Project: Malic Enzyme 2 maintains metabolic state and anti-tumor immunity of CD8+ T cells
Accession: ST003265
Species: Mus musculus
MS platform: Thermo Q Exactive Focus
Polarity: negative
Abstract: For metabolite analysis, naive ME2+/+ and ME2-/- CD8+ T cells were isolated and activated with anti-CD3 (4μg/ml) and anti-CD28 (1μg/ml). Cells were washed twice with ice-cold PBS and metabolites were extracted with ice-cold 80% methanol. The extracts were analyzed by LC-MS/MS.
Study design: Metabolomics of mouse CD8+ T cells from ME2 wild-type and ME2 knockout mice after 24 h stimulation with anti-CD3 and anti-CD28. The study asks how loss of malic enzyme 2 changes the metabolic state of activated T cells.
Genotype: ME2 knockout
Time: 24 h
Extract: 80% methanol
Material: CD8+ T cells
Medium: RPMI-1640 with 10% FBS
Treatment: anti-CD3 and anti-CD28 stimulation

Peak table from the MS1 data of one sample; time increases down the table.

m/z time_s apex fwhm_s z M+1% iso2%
491.078 836 8.3e5 5 - - -
497.094 836 7.6e5 6 - - -
228.049 836 7.4e5 6 - - -
353.038 836 7.1e5 5 - - -
462.081 836 6.5e5 5 - - -
254.079 836 6.2e5 8 - - -
478.046 836 4.6e5 5 - - -
188.972 836 4.1e5 10 - - -
76.520 836 3.8e5 5 - - -
324.094 836 3.5e5 8 - - -
386.034 836 3.1e5 6 - - -
98.025 836 3.0e5 12 - - -
147.043 836 2.8e5 5 - - -
156.913 836 2.8e5 24 - - -
340.006 836 2.7e5 5 - - -
202.029 836 2.5e5 42 - - -
301.218 836 2.0e5 26 - - -
125.036 836 1.3e5 8 - - -
184.002 838 1.7e6 7 - - -
307.075 838 1.2e6 7 - - -
288.066 838 9.9e5 7 - - -
404.045 838 8.9e5 8 - - -
403.556 838 8.7e5 7 2 35 -
318.024 838 7.3e5 6 - - -
304.992 838 6.4e5 7 - - -
266.005 838 5.2e5 5 - - -
651.118 838 4.7e5 5 - - -
228.099 838 4.3e5 5 - - -
330.072 838 3.2e5 6 - - -
300.082 838 3.1e5 11 - - -
611.146 838 2.9e5 10 - - -
500.037 838 2.7e5 5 - - -
361.988 838 2.6e5 5 - - -
109.041 838 2.5e5 10 - - -
113.036 839 1.2e6 12 - - -
121.030 839 9.5e5 31 - - -
366.015 839 6.9e5 5 - - -
171.103 839 6.4e5 142 1 22 -
281.979 839 5.2e5 5 - - -
252.974 839 4.5e5 6 - - -
219.008 839 4.2e5 67 - - -
95.025 839 4.0e5 6 - - -
90.028 839 3.4e5 40 - - -
289.036 839 2.8e5 13 - - -
328.960 839 2.0e5 14 - - -
123.902 839 1.8e5 25 - - -
381.989 840 1.1e6 7 - - -
317.040 840 6.5e5 4 - - -
229.024 840 4.1e5 15 - - -
243.039 840 3.6e5 7 - - -
477.071 840 3.5e5 5 - - -
288.034 840 3.1e5 5 - - -
339.022 840 2.1e5 8 - - -
114.020 842 1.3e6 9 - - -
304.008 842 7.7e5 7 - - -
132.027 842 6.9e5 8 - - -
220.996 842 5.9e5 75 - - -
515.027 842 4.8e5 5 - - -
341.964 842 3.5e5 5 - - -
236.016 842 3.4e5 7 - - -
354.012 842 2.9e5 5 - - -
379.920 842 2.7e5 7 - - -
72.009 842 2.2e5 9 - - -
346.988 842 2.1e5 7 - - -
374.993 842 1.5e5 18 - - -
158.989 843 2.1e6 9 - - -
287.050 843 1.5e6 7 - - -
142.975 843 1.4e6 7 - - -
362.962 843 1.4e6 5 - - -
325.006 843 9.9e5 5 - - -
154.012 843 8.6e5 8 - - -
75.009 843 8.0e5 77 - - -
134.035 843 7.0e5 8 - - -
327.976 843 6.1e5 10 - - -
214.034 843 5.2e5 8 - - -
269.249 843 4.8e5 253 - - -
340.971 843 4.7e5 7 - - -
342.978 843 3.8e5 5 - - -
230.008 843 3.7e5 10 - - -
302.040 843 3.6e5 5 - - -
214.021 843 3.5e5 8 - - -
237.974 843 3.4e5 8 - - -
132.009 843 2.8e5 5 - - -
132.051 843 2.8e5 7 - - -
132.026 843 2.5e5 8 - - -
253.988 843 2.4e5 5 - - -
500.875 843 2.4e5 5 - - -
171.985 843 2.2e5 12 - - -
285.965 843 2.2e5 10 - - -
342.018 843 2.0e5 14 - - -
209.979 843 1.4e5 7 - - -
275.029 843 1.3e5 5 - - -
378.936 844 2.1e6 7 1 11 16
253.948 844 9.8e5 11 - - -
349.967 844 4.9e5 10 - - -
563.125 844 2.9e5 4 - - -
291.925 844 2.6e5 7 - - -
303.930 844 2.4e5 8 - - -
516.849 844 2.4e5 7 - - -
434.903 844 2.0e5 7 - - -
